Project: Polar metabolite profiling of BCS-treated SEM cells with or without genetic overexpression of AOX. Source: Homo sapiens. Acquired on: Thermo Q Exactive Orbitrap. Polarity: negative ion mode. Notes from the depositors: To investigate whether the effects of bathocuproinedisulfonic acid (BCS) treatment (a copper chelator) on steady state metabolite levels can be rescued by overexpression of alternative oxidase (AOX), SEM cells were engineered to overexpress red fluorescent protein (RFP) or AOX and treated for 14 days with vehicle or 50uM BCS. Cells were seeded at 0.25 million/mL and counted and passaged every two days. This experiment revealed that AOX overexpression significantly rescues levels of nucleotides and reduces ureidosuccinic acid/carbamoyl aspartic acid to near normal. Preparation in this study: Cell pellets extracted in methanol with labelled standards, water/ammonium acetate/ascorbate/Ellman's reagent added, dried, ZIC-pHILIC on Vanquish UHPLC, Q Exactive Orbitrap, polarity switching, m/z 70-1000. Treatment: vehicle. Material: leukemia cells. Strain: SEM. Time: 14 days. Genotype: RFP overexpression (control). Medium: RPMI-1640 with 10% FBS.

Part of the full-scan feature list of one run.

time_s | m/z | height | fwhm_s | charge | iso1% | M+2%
271 | 138.968 | 1.9e6 | 9 | - | - | -
271 | 153.988 | 1.8e6 | 10 | - | - | -
271 | 154.996 | 1.7e6 | 10 | - | - | -
271 | 228.008 | 1.4e6 | 7 | - | - | -
272 | 258.010 | 5.6e6 | 22 | - | - | -
272 | 257.963 | 5.8e6 | 34 | - | - | -
272 | 301.011 | 2.9e6 | 86 | - | - | -
272 | 395.165 | 2.4e6 | 5 | - | - | -
274 | 87.885 | 1.2e7 | 35 | - | - | -
274 | 394.757 | 4.0e6 | 16 | - | - | -
274 | 106.996 | 2.5e6 | 7 | - | - | -
274 | 791.017 | 1.8e6 | 9 | - | - | -
275 | 202.987 | 1.9e6 | 18 | - | - | -
275 | 395.941 | 1.9e6 | 12 | - | - | -
275 | 257.864 | 1.9e6 | 7 | - | - | -
275 | 206.990 | 1.5e6 | 22 | - | - | -
277 | 110.991 | 2.7e7 | 56 | - | - | -
278 | 258.000 | 5.9e6 | 18 | - | - | -
278 | 230.982 | 5.8e6 | 12 | - | - | -
278 | 107.991 | 5.6e6 | 51 | - | - | -
278 | 259.970 | 2.4e6 | 9 | - | - | -
278 | 200.013 | 1.9e6 | 41 | - | - | -
278 | 243.985 | 1.7e6 | 42 | - | - | -
280 | 350.975 | 8.2e7 | 108 | - | - | -
280 | 123.994 | 3.4e6 | 66 | - | - | -
280 | 139.985 | 2.6e6 | 97 | - | - | -
280 | 151.994 | 1.4e6 | 10 | - | - | -
281 | 307.022 | 1.5e6 | 47 | - | - | -
281 | 171.015 | 3.8e6 | 94 | - | - | -
281 | 168.045 | 1.7e6 | 15 | - | - | -
282 | 138.020 | 2.4e7 | 51 | - | - | -
282 | 87.996 | 5.0e6 | 6 | - | - | -
282 | 395.172 | 4.3e6 | 15 | - | - | -
282 | 135.986 | 4.3e6 | 120 | - | - | -
282 | 791.017 | 2.5e6 | 10 | - | - | -
282 | 111.994 | 2.2e6 | 37 | - | - | -
282 | 395.187 | 2.2e6 | 5 | - | - | -
282 | 88.106 | 2.0e6 | 10 | - | - | -
284 | 257.870 | 5.1e6 | 4 | - | - | -
284 | 226.008 | 4.1e6 | 70 | - | - | -
284 | 138.991 | 2.4e6 | 7 | - | - | -
284 | 123.986 | 2.3e6 | 22 | - | - | -
284 | 258.099 | 1.9e6 | 8 | - | - | -
284 | 154.996 | 1.5e6 | 7 | - | - | -
284 | 175.486 | 1.5e6 | 6 | - | - | -
285 | 394.896 | 3.3e6 | 9 | - | - | -
285 | 232.993 | 3.3e6 | 18 | - | - | -
287 | 234.985 | 2.0e6 | 9 | - | - | -
287 | 261.980 | 1.9e7 | 105 | - | - | -
287 | 257.992 | 1.2e7 | 34 | - | - | -
287 | 203.995 | 6.2e6 | 102 | - | - | -
287 | 304.978 | 5.4e6 | 95 | - | - | -
287 | 257.874 | 4.4e6 | 9 | - | - | -
287 | 177.979 | 3.0e6 | 70 | - | - | -
287 | 184.023 | 1.8e6 | 12 | - | - | -
288 | 258.092 | 5.3e6 | 3 | - | - | -
288 | 139.023 | 2.4e6 | 53 | - | - | -
288 | 153.988 | 1.9e6 | 10 | - | - | -
288 | 189.979 | 1.4e6 | 6 | - | - | -
288 | 353.974 | 1.4e6 | 16 | - | - | -
291 | 395.008 | 6.6e6 | 25 | - | - | -
291 | 258.004 | 4.4e6 | 45 | - | - | -
291 | 396.022 | 1.5e6 | 22 | - | - | -
291 | 257.869 | 4.1e6 | 4 | - | - | -
291 | 258.099 | 1.7e6 | 3 | - | - | -
293 | 275.972 | 4.4e6 | 101 | - | - | -
293 | 200.013 | 1.5e6 | 32 | - | - | -
294 | 245.982 | 8.5e6 | 99 | 1 | 14 | -
294 | 201.992 | 5.1e6 | 85 | - | - | -
294 | 352.981 | 2.0e6 | 19 | - | - | -
294 | 88.106 | 2.0e6 | 22 | - | - | -
296 | 277.975 | 5.0e6 | 105 | - | - | -
296 | 795.940 | 2.0e6 | 16 | - | - | -
296 | 260.969 | 1.6e6 | 7 | - | - | -
297 | 257.967 | 1.6e7 | 107 | - | - | -
297 | 172.023 | 7.9e6 | 102 | - | - | -
297 | 204.979 | 5.0e6 | 107 | - | - | -
297 | 395.941 | 2.1e6 | 10 | - | - | -
298 | 306.956 | 1.4e6 | 5 | - | - | -
299 | 258.984 | 2.9e8 | 107 | - | - | -
299 | 138.986 | 2.8e8 | 108 | - | - | -
299 | 152.989 | 1.8e8 | 119 | - | - | -
299 | 110.991 | 2.8e7 | 15 | - | - | -
299 | 231.982 | 1.8e7 | 102 | - | - | -
299 | 257.970 | 1.4e7 | 67 | - | - | -
299 | 151.981 | 7.3e6 | 81 | - | - | -
299 | 258.092 | 5.9e6 | 8 | - | - | -
299 | 228.978 | 3.8e6 | 61 | - | - | -
299 | 106.996 | 3.1e6 | 19 | - | - | -
299 | 153.988 | 2.0e6 | 18 | - | - | -
300 | 395.187 | 2.4e6 | 6 | - | - | -
300 | 258.099 | 1.9e6 | 4 | - | - | -
300 | 262.983 | 1.6e6 | 7 | - | - | -
300 | 260.980 | 2.4e7 | 10 | - | - | -
300 | 232.974 | 1.8e7 | 98 | - | - | -
300 | 352.970 | 8.1e6 | 102 | - | - | -
300 | 198.986 | 1.4e6 | 9 | - | - | -
302 | 189.992 | 1.9e6 | 16 | - | - | -
302 | 154.996 | 1.5e6 | 15 | - | - | -
303 | 395.948 | 5.1e6 | 9 | - | - | -
303 | 394.896 | 3.8e6 | 12 | - | - | -
303 | 228.997 | 1.4e6 | 9 | - | - | -
304 | 273.976 | 4.2e7 | 104 | - | - | -
304 | 153.993 | 1.2e7 | 63 | - | - | -
304 | 257.871 | 6.1e6 | 19 | - | - | -
304 | 395.000 | 5.9e6 | 51 | - | - | -
304 | 309.984 | 4.9e6 | 82 | - | - | -
304 | 256.973 | 4.0e6 | 54 | - | - | -
304 | 112.987 | 1.7e6 | 23 | - | - | -
304 | 258.026 | 1.6e6 | 12 | - | - | -
306 | 139.989 | 1.9e7 | 89 | - | - | -
306 | 351.979 | 1.2e7 | 107 | - | - | -
306 | 199.010 | 1.1e7 | 111 | - | - | -
306 | 123.999 | 4.7e6 | 78 | - | - | -
306 | 259.970 | 2.1e6 | 7 | - | - | -
306 | 235.977 | 1.9e6 | 22 | - | - | -
306 | 260.969 | 1.8e6 | 10 | - | - | -
307 | 242.982 | 1.2e7 | 105 | - | - | -
307 | 212.018 | 2.4e6 | 48 | - | - | -
309 | 231.990 | 2.0e7 | 107 | - | - | -
309 | 174.002 | 2.2e6 | 67 | - | - | -
309 | 88.107 | 1.9e6 | 13 | - | - | -
309 | 229.998 | 1.6e6 | 6 | - | - | -
310 | 257.945 | 3.0e6 | 80 | - | - | -
310 | 307.015 | 1.4e6 | 10 | - | - | -
311 | 394.913 | 1.2e7 | 45 | - | - | -
312 | 257.963 | 5.0e6 | 7 | - | - | -
312 | 215.995 | 4.4e6 | 104 | - | - | -
312 | 225.997 | 3.0e6 | 15 | - | - | -
312 | 791.017 | 2.8e6 | 22 | - | - | -
312 | 108.003 | 1.8e6 | 35 | - | - | -
313 | 229.959 | 5.0e6 | 42 | - | - | -
313 | 308.990 | 4.8e6 | 98 | - | - | -
313 | 352.981 | 1.9e6 | 29 | - | - | -
313 | 138.968 | 1.8e6 | 18 | - | - | -
313 | 206.990 | 1.5e6 | 7 | - | - | -
315 | 110.991 | 2.8e7 | 13 | - | - | -
315 | 395.183 | 3.3e6 | 4 | - | - | -
315 | 94.996 | 2.9e6 | 53 | - | - | -
315 | 201.021 | 2.6e6 | 44 | - | - | -
316 | 257.981 | 2.2e9 | 107 | - | - | -
316 | 259.977 | 1.9e8 | 108 | - | - | -
316 | 230.990 | 2.7e7 | 100 | - | - | -
316 | 233.982 | 1.5e7 | 102 | - | - | -
316 | 140.982 | 1.4e7 | 107 | - | - | -
316 | 205.987 | 1.3e7 | 107 | - | - | -
316 | 274.980 | 6.7e6 | 104 | - | - | -
316 | 217.986 | 5.8e6 | 101 | - | - | -
316 | 201.002 | 2.6e6 | 94 | - | - | -
316 | 205.974 | 2.1e6 | 15 | - | - | -
316 | 229.016 | 2.1e6 | 4 | - | - | -
316 | 153.988 | 2.0e6 | 9 | - | - | -
316 | 173.007 | 1.7e6 | 15 | - | - | -
316 | 197.977 | 1.6e6 | 6 | - | - | -
318 | 169.992 | 1.3e8 | 111 | - | - | -
318 | 244.974 | 7.0e6 | 82 | - | - | -
318 | 162.002 | 3.7e6 | 95 | - | - | -
319 | 87.996 | 5.4e6 | 34 | - | - | -
319 | 88.107 | 2.4e6 | 12 | - | - | -
321 | 257.992 | 1.3e7 | 47 | - | - | -
321 | 261.995 | 5.3e6 | 19 | - | - | -
322 | 394.896 | 4.2e6 | 13 | - | - | -
322 | 122.991 | 3.9e7 | 29 | - | - | -
322 | 227.005 | 1.4e7 | 101 | - | - | -
322 | 107.991 | 5.7e6 | 48 | - | - | -
322 | 230.981 | 5.1e6 | 9 | - | - | -
322 | 257.963 | 4.8e6 | 6 | - | - | -
323 | 394.924 | 1.0e7 | 23 | - | - | -
323 | 394.944 | 1.8e7 | 92 | - | - | -
323 | 257.970 | 1.4e7 | 26 | - | - | -
323 | 87.883 | 5.6e6 | 53 | - | - | -
323 | 212.984 | 2.4e6 | 16 | - | - | -
323 | 152.984 | 1.9e6 | 6 | - | - | -
323 | 261.990 | 1.7e6 | 6 | - | - | -
323 | 152.985 | 1.5e6 | 6 | - | - | -
325 | 170.995 | 9.3e6 | 105 | - | - | -
325 | 305.970 | 3.3e6 | 93 | - | - | -
325 | 189.992 | 1.9e6 | 32 | - | - | -
325 | 243.985 | 1.5e6 | 10 | - | - | -
325 | 305.978 | 1.5e6 | 10 | - | - | -
326 | 276.988 | 1.4e7 | 91 | - | - | -
326 | 258.004 | 4.3e6 | 44 | - | - | -
326 | 258.093 | 5.4e6 | 15 | - | - | -
326 | 175.010 | 3.2e6 | 31 | - | - | -
326 | 139.023 | 2.1e6 | 28 | - | - | -
328 | 395.187 | 3.1e6 | 12 | - | - | -
328 | 171.988 | 7.1e6 | 80 | - | - | -
328 | 214.987 | 3.1e6 | 15 | - | - | -
328 | 174.002 | 3.1e6 | 19 | - | - | -
328 | 235.977 | 2.4e6 | 7 | - | - | -
328 | 258.099 | 2.2e6 | 13 | - | - | -
328 | 335.016 | 1.4e6 | 8 | - | - | -
329 | 395.008 | 7.1e6 | 32 | - | - | -
329 | 277.995 | 4.5e6 | 67 | - | - | -
329 | 260.987 | 2.0e7 | 104 | - | - | -
329 | 196.979 | 1.7e7 | 105 | - | - | -
329 | 394.931 | 7.0e6 | 97 | - | - | -
329 | 216.979 | 5.3e6 | 105 | - | - | -
329 | 106.996 | 3.3e6 | 20 | - | - | -
329 | 395.941 | 2.2e6 | 6 | - | - | -
330 | 395.020 | 1.1e7 | 24 | - | - | -
330 | 258.010 | 6.6e6 | 67 | - | - | -
330 | 395.035 | 4.2e6 | 8 | - | - | -
330 | 258.018 | 2.6e6 | 96 | - | - | -
331 | 306.985 | 3.8e8 | 104 | - | - | -
331 | 153.997 | 1.8e8 | 100 | 1 | 7 | 5
331 | 197.987 | 1.4e8 | 108 | - | - | -
331 | 793.942 | 3.2e7 | 57 | 1 | 37 | 9
331 | 110.991 | 2.7e7 | 10 | - | - | -
331 | 200.018 | 1.8e7 | 105 | - | - | -
331 | 262.988 | 3.3e6 | 42 | - | - | -
331 | 232.986 | 3.1e6 | 16 | - | - | -
331 | 134.007 | 2.4e6 | 73 | - | - | -
331 | 202.987 | 1.8e6 | 29 | - | - | -
331 | 112.987 | 1.8e6 | 25 | - | - | -
331 | 169.995 | 1.5e6 | 10 | - | - | -
331 | 78.905 | 1.4e6 | 42 | - | - | -
332 | 398.966 | 5.3e6 | 42 | - | - | -
332 | 790.942 | 4.2e8 | 76 | 1 | 37 | -
332 | 229.987 | 2.0e8 | 107 | - | - | -
332 | 275.979 | 4.4e7 | 107 | - | - | -
332 | 308.981 | 3.4e7 | 100 | - | - | -
332 | 87.885 | 2.1e7 | 4 | - | - | -
332 | 213.992 | 1.1e7 | 104 | - | - | -
332 | 258.000 | 6.2e6 | 60 | - | - | -
332 | 257.869 | 5.4e6 | 10 | - | - | -
332 | 184.023 | 1.5e6 | 15 | - | - | -
332 | 228.997 | 1.4e6 | 6 | - | - | -
333 | 259.984 | 2.3e8 | 107 | - | - | -
333 | 303.975 | 3.3e7 | 104 | - | - | -
333 | 257.959 | 8.1e6 | 69 | - | - | -
333 | 394.881 | 2.5e6 | 7 | - | - | -
333 | 261.204 | 2.5e6 | 104 | - | - | -
333 | 395.914 | 2.1e6 | 92 | - | - | -
333 | 306.949 | 2.0e6 | 98 | - | - | -
334 | 257.996 | 1.6e7 | 102 | - | - | -
334 | 394.992 | 1.5e7 | 98 | - | - | -
334 | 198.002 | 2.4e6 | 79 | - | - | -
334 | 154.996 | 1.8e6 | 6 | - | - | -
334 | 234.970 | 1.6e6 | 5 | - | - | -
335 | 394.896 | 4.5e6 | 12 | - | - | -
335 | 395.926 | 1.9e6 | 64 | - | - | -
335 | 397.964 | 3.3e7 | 93 | - | - | -
335 | 139.989 | 1.8e7 | 13 | - | - | -
335 | 395.000 | 6.4e6 | 15 | - | - | -
335 | 98.743 | 4.9e6 | 102 | - | - | -
335 | 88.107 | 2.6e6 | 10 | - | - | -
335 | 200.013 | 1.5e6 | 19 | - | - | -
337 | 792.940 | 9.7e7 | 64 | - | - | -
337 | 307.989 | 4.9e7 | 101 | - | - | -
337 | 138.020 | 2.8e7 | 59 | - | - | -
337 | 110.991 | 2.6e7 | 12 | 1 | 10 | -
337 | 199.982 | 7.4e6 | 104 | - | - | -
337 | 87.996 | 6.7e6 | 22 | - | - | -
337 | 398.958 | 5.2e6 | 85 | - | - | -
337 | 321.985 | 4.4e6 | 41 | - | - | -
337 | 108.003 | 1.8e6 | 6 | - | - | -
338 | 394.965 | 2.4e9 | 100 | 1 | 17 | 8
338 | 260.992 | 2.9e7 | 98 | - | - | -
338 | 395.948 | 6.0e6 | 7 | - | - | -
338 | 394.758 | 4.9e6 | 5 | 1 | 16 | -
338 | 198.990 | 1.2e7 | 102 | - | - | -
338 | 153.993 | 1.1e7 | 16 | - | - | -
338 | 151.981 | 7.4e6 | 26 | - | - | -
338 | 185.969 | 5.2e6 | 105 | - | - | -
339 | 257.953 | 8.1e6 | 35 | - | - | -
339 | 262.984 | 2.3e6 | 7 | - | - | -
340 | 395.179 | 3.8e6 | 4 | - | - | -
340 | 88.107 | 2.0e6 | 13 | - | - | -
340 | 228.996 | 1.8e6 | 4 | - | - | -
340 | 153.989 | 1.7e6 | 18 | - | - | -
340 | 234.969 | 1.7e6 | 7 | - | - | -
340 | 205.974 | 1.5e6 | 13 | - | - | -
341 | 87.883 | 5.3e6 | 7 | - | - | -
341 | 174.002 | 2.1e6 | 9 | - | - | -
341 | 177.979 | 1.6e6 | 15 | - | - | -
342 | 395.172 | 4.0e6 | 4 | - | - | -
342 | 229.016 | 3.6e6 | 7 | - | - | -
342 | 123.986 | 2.1e6 | 6 | - | - | -
342 | 278.983 | 1.8e6 | 66 | - | - | -
344 | 258.088 | 3.1e6 | 6 | - | - | -
344 | 257.870 | 3.0e6 | 4 | - | - | -
345 | 228.013 | 2.6e7 | 11 | - | - | -
345 | 272.002 | 8.4e6 | 9 | 1 | 15 | -
345 | 198.014 | 4.9e6 | 15 | 1 | 17 | -
345 | 269.039 | 4.2e6 | 12 | 1 | 12 | 8
347 | 80.965 | 2.6e6 | 15 | - | - | -
348 | 181.992 | 1.2e7 | 22 | 1 | 6 | 7
348 | 89.024 | 9.9e6 | 16 | - | - | -
348 | 138.002 | 5.5e6 | 24 | 1 | 7 | 6
348 | 167.005 | 4.0e6 | 22 | 1 | 11 | -
350 | 129.019 | 6.0e6 | 10 | - | - | -
350 | 367.007 | 2.8e6 | 56 | - | - | -
350 | 380.986 | 2.3e6 | 28 | 1 | 17 | -
350 | 94.981 | 2.0e6 | 25 | - | - | -
351 | 91.022 | 1.6e6 | 25 | - | - | -
352 | 255.233 | 2.2e6 | 141 | - | - | -
354 | 219.175 | 1.7e6 | 43 | 1 | 20 | -
354 | 283.264 | 1.4e6 | 86 | - | - | -
356 | 758.971 | 7.5e6 | 49 | - | - | -
357 | 112.988 | 1.6e6 | 7 | - | - | -
359 | 759.974 | 2.6e6 | 47 | 1 | 53 | 16
360 | 350.976 | 6.2e6 | 3 | - | - | -
362 | 142.999 | 2.6e6 | 9 | - | - | -
363 | 257.981 | 9.7e7 | 3 | 1 | 13 | 13
363 | 426.937 | 3.5e6 | 3 | - | - | -
363 | 137.104 | 2.5e6 | 12 | - | - | -
363 | 112.988 | 2.3e6 | 6 | - | - | -
363 | 273.976 | 1.7e6 | 3 | - | - | -
363 | 303.974 | 1.5e6 | 3 | - | - | -
365 | 129.019 | 1.4e7 | 28 | 1 | 6 | -
365 | 130.087 | 4.0e6 | 18 | - | - | -
365 | 111.009 | 2.8e6 | 13 | - | - | -
365 | 85.029 | 1.9e6 | 27 | - | - | -
366 | 99.009 | 3.0e6 | 13 | - | - | -
366 | 190.036 | 2.5e6 | 30 | 1 | 9 | -
368 | 233.030 | 3.6e6 | 66 | - | - | -
368 | 147.030 | 3.4e6 | 48 | - | - | -
368 | 537.009 | 1.8e6 | 36 | - | - | -
370 | 394.966 | 4.3e8 | 3 | 1 | 17 | 10
370 | 257.981 | 9.2e7 | 3 | 1 | 15 | 13
370 | 306.985 | 4.8e7 | 3 | 1 | 14 | 8
370 | 364.990 | 7.2e6 | 51 | 1 | 21 | -
370 | 426.938 | 6.5e6 | 3 | 1 | 17 | 17
370 | 409.043 | 5.5e6 | 3 | 1 | 13 | -
370 | 391.033 | 4.5e6 | 19 | 1 | 13 | -
370 | 260.992 | 4.3e6 | 3 | 1 | 12 | -
370 | 350.976 | 3.9e6 | 3 | 1 | 17 | 12
370 | 229.987 | 3.9e6 | 3 | 1 | 15 | 10
370 | 275.980 | 2.2e6 | 3 | - | - | -
370 | 276.987 | 2.1e6 | 3 | - | - | -
370 | 303.975 | 2.0e6 | 3 | - | - | -
370 | 586.993 | 2.0e6 | 3 | 1 | 25 | 9
370 | 273.976 | 1.7e6 | 3 | - | - | -
370 | 261.980 | 1.4e6 | 5 | - | - | -
370 | 142.999 | 3.7e6 | 13 | - | - | -
372 | 99.009 | 3.0e6 | 6 | 1 | 5 | -
373 | 257.981 | 9.0e7 | 3 | 1 | 15 | 13
373 | 306.985 | 3.8e7 | 3 | 1 | 13 | 9
373 | 396.961 | 3.2e7 | 3 | 1 | 16 | 3
373 | 229.987 | 4.3e6 | 3 | 1 | 12 | 15
373 | 260.992 | 3.8e6 | 3 | 1 | 8 | 7
373 | 350.976 | 3.2e6 | 3 | 1 | 16 | -
373 | 275.980 | 2.1e6 | 3 | - | - | -
373 | 273.976 | 1.9e6 | 3 | - | - | -
373 | 303.975 | 1.7e6 | 3 | - | - | -
373 | 276.987 | 1.6e6 | 3 | - | - | -
375 | 99.009 | 2.7e6 | 9 | - | - | -
376 | 362.993 | 3.6e7 | 63 | 1 | 16 | -
376 | 555.021 | 3.7e6 | 45 | 1 | 23 | 7
378 | 245.015 | 3.4e6 | 64 | 1 | 11 | 1
378 | 275.013 | 3.3e7 | 64 | 1 | 12 | -
382 | 726.996 | 7.5e6 | 42 | - | - | -
387 | 257.981 | 1.8e7 | 3 | 1 | 13 | 14
387 | 790.942 | 6.0e6 | 6 | 1 | 34 | 21
390 | 351.012 | 4.3e6 | 75 | - | - | -
390 | 727.999 | 2.4e6 | 42 | 1 | 42 | 16
398 | 553.003 | 1.5e6 | 33 | 1 | 24 | 4
399 | 335.017 | 1.5e7 | 102 | 1 | 14 | 9
422 | 257.981 | 2.2e6 | 3 | 1 | 15 | -
422 | 790.942 | 1.7e6 | 6 | - | - | -
425 | 173.009 | 7.0e6 | 29 | 1 | 7 | 1
425 | 142.999 | 1.8e6 | 26 | - | - | -
428 | 146.046 | 1.8e6 | 10 | 1 | 8 | -
429 | 128.035 | 1.8e7 | 10 | 1 | 6 | 1
431 | 364.991 | 1.3e8 | 9 | 1 | 16 | 8
431 | 394.965 | 4.2e7 | 3 | 1 | 16 | 8
431 | 306.986 | 3.3e6 | 3 | - | - | -
431 | 165.997 | 2.4e6 | 10 | 1 | 9 | 5
431 | 790.942 | 1.7e6 | 6 | - | - | -
432 | 321.001 | 2.9e6 | 10 | 1 | 16 | 9
432 | 123.999 | 1.6e6 | 7 | - | - | -
432 | 172.025 | 1.5e6 | 10 | - | - | -
434 | 274.000 | 6.4e6 | 9 | 1 | 12 | 10
434 | 230.010 | 2.0e6 | 6 | 1 | 15 | 7
434 | 122.085 | 1.7e6 | 12 | - | - | -
435 | 391.033 | 1.1e7 | 9 | - | - | -
435 | 383.047 | 7.4e6 | 9 | 1 | 14 | 4
436 | 394.966 | 1.4e8 | 3 | 1 | 18 | 11
436 | 257.981 | 3.9e7 | 3 | 1 | 15 | 13
436 | 306.985 | 1.7e7 | 3 | 1 | 14 | 8
436 | 333.019 | 7.1e6 | 9 | 1 | 14 | -
436 | 289.029 | 3.3e6 | 9 | 1 | 14 | 5
436 | 362.993 | 1.9e6 | 3 | 1 | 16 | -
436 | 586.993 | 1.9e6 | 3 | 1 | 27 | 12
436 | 229.987 | 1.9e6 | 3 | 1 | 12 | -
436 | 260.992 | 1.7e6 | 3 | - | - | -
436 | 350.976 | 1.4e6 | 3 | 1 | 18 | -
437 | 191.020 | 3.0e7 | 12 | 1 | 6 | 1
437 | 129.019 | 1.9e7 | 13 | 1 | 6 | 1
437 | 99.009 | 1.6e6 | 10 | - | - | -
438 | 390.036 | 2.9e6 | 9 | - | - | -
438 | 242.028 | 1.7e6 | 8 | 1 | 14 | 5
438 | 392.036 | 1.6e6 | 9 | - | - | -
441 | 114.056 | 4.3e6 | 13 | 1 | 6 | -
443 | 181.992 | 2.4e6 | 28 | 1 | 7 | -
444 | 261.061 | 4.2e6 | 18 | 1 | 12 | 2
444 | 94.981 | 2.3e6 | 7 | - | - | -
447 | 167.005 | 3.2e6 | 42 | 1 | 7 | 5
449 | 394.965 | 5.9e7 | 3 | 1 | 17 | 8
